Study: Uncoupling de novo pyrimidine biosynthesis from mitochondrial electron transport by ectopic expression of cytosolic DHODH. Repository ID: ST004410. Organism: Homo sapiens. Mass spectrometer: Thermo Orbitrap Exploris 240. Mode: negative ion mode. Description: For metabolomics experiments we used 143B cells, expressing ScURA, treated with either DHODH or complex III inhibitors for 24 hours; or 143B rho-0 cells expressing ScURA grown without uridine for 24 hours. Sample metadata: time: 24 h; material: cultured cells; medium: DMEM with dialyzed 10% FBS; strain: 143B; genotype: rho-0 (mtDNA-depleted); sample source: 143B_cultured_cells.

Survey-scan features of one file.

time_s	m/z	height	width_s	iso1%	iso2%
787	241.217	1.8e5	11	-	-
788	326.845	1.5e5	7	-	-
789	162.982	1.2e5	6	-	-
791	78.959	3.8e5	20	-	-
791	157.087	2.2e5	44	-	-
792	100.040	9.4e4	9	-	-
794	252.934	1.5e5	8	-	-
795	74.025	2.2e5	75	-	-
795	85.030	2.1e5	16	-	-
796	407.838	2.1e5	36	-	-
797	199.170	4.8e5	20	-	-
797	255.237	2.0e5	13	-	-
798	713.839	2.1e5	8	-	-
799	281.161	2.1e5	20	-	-
799	185.082	1.7e5	8	-	-
800	388.867	2.7e5	40	-	-
800	157.123	2.3e5	35	-	-
802	71.014	1.1e5	8	-	-
803	78.959	3.4e5	12	-	-
804	583.802	1.8e5	10	-	-
805	143.071	2.0e5	20	-	-
806	702.848	2.8e5	8	-	-
806	162.982	1.6e5	11	-	-
806	89.043	1.6e5	12	-	-
806	84.009	2.0e5	36	-	-
806	647.837	1.7e5	30	-	-
806	582.804	1.5e5	10	-	-
806	102.056	1.3e5	13	-	-
807	194.906	6.2e5	7	-	-
807	275.882	4.6e5	7	-	-
808	226.863	4.7e5	55	-	-
808	564.831	2.8e5	20	-	-
809	570.836	3.0e5	59	-	-
810	61.000	6.3e5	8	-	-
810	216.934	1.4e5	10	-	-
812	182.964	5.5e5	52	-	-
812	350.927	1.7e5	27	-	-
812	215.938	8.6e4	6	-	-
813	241.217	1.9e5	26	-	-
814	724.831	4.8e5	18	-	-
